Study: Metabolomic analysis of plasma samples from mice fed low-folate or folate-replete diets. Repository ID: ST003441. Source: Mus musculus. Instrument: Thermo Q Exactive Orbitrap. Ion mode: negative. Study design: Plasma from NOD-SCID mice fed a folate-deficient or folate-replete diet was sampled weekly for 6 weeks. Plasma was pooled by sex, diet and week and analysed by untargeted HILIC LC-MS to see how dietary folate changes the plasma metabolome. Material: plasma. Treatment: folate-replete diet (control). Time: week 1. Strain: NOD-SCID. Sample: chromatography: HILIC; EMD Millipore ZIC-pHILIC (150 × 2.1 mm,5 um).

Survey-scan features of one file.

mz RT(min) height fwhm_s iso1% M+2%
94.982 17.65 4.7e4 7 - -
621.799 17.65 4.5e4 5 - -
601.801 17.65 4.2e4 7 - -
726.750 17.65 3.8e4 6 - -
125.900 17.67 1.9e5 118 - -
114.936 17.67 1.1e5 24 - -
196.867 17.67 9.6e4 146 - -
746.749 17.67 4.9e4 5 - -
707.769 17.67 4.3e4 5 - -
780.747 17.67 3.8e4 5 - -
123.902 17.69 4.7e5 11 - -
80.012 17.69 3.9e5 5 - -
96.988 17.69 3.9e5 4 - -
860.053 17.69 1.9e5 7 - -
194.869 17.69 1.1e5 140 - -
127.897 17.69 9.8e4 10 - -
817.399 17.69 3.9e4 5 - -
873.383 17.71 1.6e5 30 - -
789.743 17.71 8.1e4 5 - -
852.717 17.71 7.5e4 7 - -
878.715 17.71 6.7e4 5 - -
895.706 17.71 4.5e4 5 - -
895.374 17.73 1.2e5 8 - -
860.386 17.73 7.4e4 7 - -
866.717 17.73 5.9e4 8 - -
121.030 17.75 2.1e5 98 - -
297.048 17.75 8.6e4 13 - -
200.958 17.75 6.8e4 8 - -
966.018 17.75 6.4e4 7 - -
162.953 17.77 4.4e5 7 - -
188.930 17.79 2.8e5 10 - -
122.963 17.79 2.3e5 6 - -
162.950 17.79 1.3e5 22 - -
158.989 17.79 7.6e4 6 - -
580.313 17.81 2.2e5 10 - -
185.976 17.81 1.1e5 6 - -
402.885 17.81 1.0e5 18 - -
162.904 17.83 2.4e5 10 - -
416.900 17.85 4.5e5 18 - -
480.853 17.85 3.6e5 15 - -
825.231 17.85 2.7e5 16 - -
633.297 17.85 2.6e5 15 - -
932.698 17.85 2.5e5 13 - -
683.443 17.85 2.1e5 18 - -
343.897 17.85 2.1e5 20 - -
124.002 17.85 2.0e5 10 - -
79.865 17.85 1.7e5 16 - -
188.871 17.85 1.4e5 18 - -
100.219 17.85 1.1e5 16 - -
162.973 17.85 1.0e5 20 - -
103.413 17.85 9.2e4 9 - -
85.752 17.85 7.4e4 13 - -
508.837 17.87 5.2e5 13 - -
91.640 17.87 3.4e5 14 - -
124.972 17.87 3.4e5 23 - -
482.872 17.87 3.3e5 15 - -
190.955 17.87 2.6e5 20 - -
156.955 17.87 2.0e5 16 - -
296.919 17.87 1.9e5 16 - -
686.781 17.87 1.9e5 15 - -
389.878 17.87 1.7e5 9 - -
825.063 17.87 1.5e5 11 - -
122.932 17.87 1.3e5 8 - -
91.638 17.87 1.3e5 21 - -
183.984 17.87 1.2e5 16 - -
180.927 17.87 9.3e4 12 - -
356.885 17.87 7.9e4 14 - -
188.931 17.88 4.3e5 11 - -
560.318 17.88 4.1e5 11 71 -
719.266 17.88 3.5e5 17 134 -
256.927 17.88 3.1e5 18 - -
792.246 17.88 3.1e5 13 - -
303.910 17.88 2.6e5 13 - -
845.229 17.88 2.0e5 21 103 -
384.877 17.88 2.0e5 14 - -
122.974 17.88 1.5e5 21 - -
103.414 17.88 1.4e5 9 - -
356.905 17.88 1.2e5 14 - -
824.760 17.88 1.1e5 13 - -
87.974 17.88 1.0e5 9 - -
70.313 17.88 9.6e4 14 - -
73.978 17.88 8.2e4 16 - -
739.262 17.90 3.7e5 14 54 -
838.063 17.90 3.4e5 9 - -
613.301 17.90 3.4e5 13 - -
666.283 17.90 3.3e5 14 101 -
760.758 17.90 2.0e5 10 - -
420.865 17.90 1.3e5 13 - -
378.887 17.90 1.3e5 13 - -
83.726 17.90 1.3e5 14 - -
931.195 17.90 1.2e5 13 - -
165.974 17.90 1.2e5 6 - -
527.331 17.90 1.1e5 9 - -
401.084 17.90 1.1e5 14 - -
266.929 17.90 1.1e5 17 - -
186.972 17.90 1.1e5 14 - -
692.785 17.90 1.0e5 13 - -
121.959 17.90 6.4e4 13 - -
277.925 17.92 4.7e5 15 - -
295.406 17.92 4.1e5 15 - -
294.921 17.92 3.0e5 18 - -
772.249 17.92 2.7e5 15 71 -
950.691 17.92 2.5e5 16 - -
237.932 17.92 2.3e5 17 - -
362.892 17.92 2.0e5 18 - -
732.095 17.92 2.0e5 29 - -
96.978 17.92 1.8e5 81 - -
803.073 17.92 1.7e5 20 - -
99.006 17.92 1.2e5 15 - -
228.914 17.92 1.2e5 12 - -
162.937 17.92 1.1e5 17 - -
180.971 17.92 1.0e5 20 - -
82.087 17.92 8.6e4 10 - -
802.743 17.94 4.8e5 16 - -
970.689 17.94 4.0e5 16 - -
171.961 17.94 4.0e5 21 - -
686.281 17.94 3.9e5 11 - -
931.697 17.94 3.9e5 16 - -
334.880 17.94 3.6e5 14 - -
789.409 17.94 3.3e5 20 - -
754.087 17.94 3.0e5 18 - -
134.973 17.94 2.9e5 22 - -
767.418 17.94 2.6e5 29 - -
860.052 17.94 2.2e5 13 - -
228.842 17.94 2.1e5 18 - -
164.978 17.94 2.0e5 16 - -
522.864 17.94 1.7e5 14 - -
315.402 17.94 1.6e5 12 - -
315.903 17.94 1.4e5 8 - -
440.892 17.94 1.3e5 11 - -
294.771 17.94 1.0e5 17 - -
79.864 17.94 8.9e4 17 - -
76.200 17.94 7.4e4 17 - -
122.963 17.96 2.8e5 21 - -
454.352 17.96 2.0e5 20 - -
878.214 17.96 1.9e5 14 - -
122.932 17.96 1.3e5 13 - -
185.972 17.96 1.3e5 23 - -
244.964 17.96 1.1e5 14 - -
944.028 17.96 1.1e5 8 - -
182.989 17.98 2.7e5 16 - -
983.677 17.98 1.6e5 21 - -
114.936 17.98 1.3e5 58 - -
873.716 17.98 1.0e5 9 - -
73.728 17.98 9.6e4 16 - -
123.971 18.00 4.5e5 22 - -
100.002 18.00 1.4e5 20 - -
895.372 18.00 1.4e5 12 - -
185.976 18.00 1.3e5 9 - -
184.964 18.00 6.0e4 14 - -
162.955 18.02 2.8e5 8 - -
312.012 18.02 1.2e5 12 - -
790.077 18.02 9.4e4 10 - -
352.895 18.02 6.3e4 9 - -
130.088 18.02 5.2e4 12 - -
163.014 18.04 1.5e5 13 - -
229.022 18.04 1.2e5 7 - -
306.922 18.04 8.3e4 10 - -
140.934 18.04 4.1e4 7 - -
140.966 18.06 9.8e4 22 - -
180.959 18.08 1.6e5 19 - -
156.944 18.08 9.8e4 20 - -
296.920 18.08 7.5e4 7 - -
696.774 18.10 1.0e5 7 - -
762.093 18.12 7.9e4 9 - -
889.722 18.12 7.3e4 8 90 -
392.882 18.13 3.6e5 11 - -
869.726 18.13 7.8e4 6 - -
868.058 18.13 7.4e4 6 - -
854.727 18.13 7.4e4 6 - -
852.716 18.13 5.7e4 12 - -
262.908 18.13 5.4e4 9 - -
359.896 18.15 2.7e5 13 - -
914.721 18.15 1.9e5 9 - -
677.792 18.15 1.7e5 7 - -
286.917 18.15 1.6e5 13 - -
730.774 18.15 1.6e5 7 - -
763.762 18.15 1.4e5 9 - -
530.851 18.15 1.4e5 15 - -
710.778 18.15 1.3e5 8 - -
783.757 18.15 1.3e5 9 24 -
816.742 18.15 1.3e5 9 - -
836.741 18.15 1.2e5 11 - -
748.763 18.15 9.9e4 6 - -
784.084 18.15 7.6e4 7 - -
878.710 18.15 4.5e4 8 - -
942.704 18.15 4.1e4 5 - -
731.274 18.15 3.9e4 5 - -
424.887 18.17 4.2e5 12 - -
252.951 18.17 3.7e5 12 - -
339.900 18.17 3.1e5 9 - -
808.757 18.17 2.5e5 9 19 -
596.824 18.17 2.4e5 12 - -
490.859 18.17 2.3e5 12 - -
657.794 18.17 1.5e5 11 - -
355.874 18.17 1.2e5 9 - -
551.828 18.17 1.2e5 11 - -
702.791 18.17 1.1e5 8 - -
375.870 18.17 7.8e4 12 - -
797.414 18.17 7.1e4 6 - -
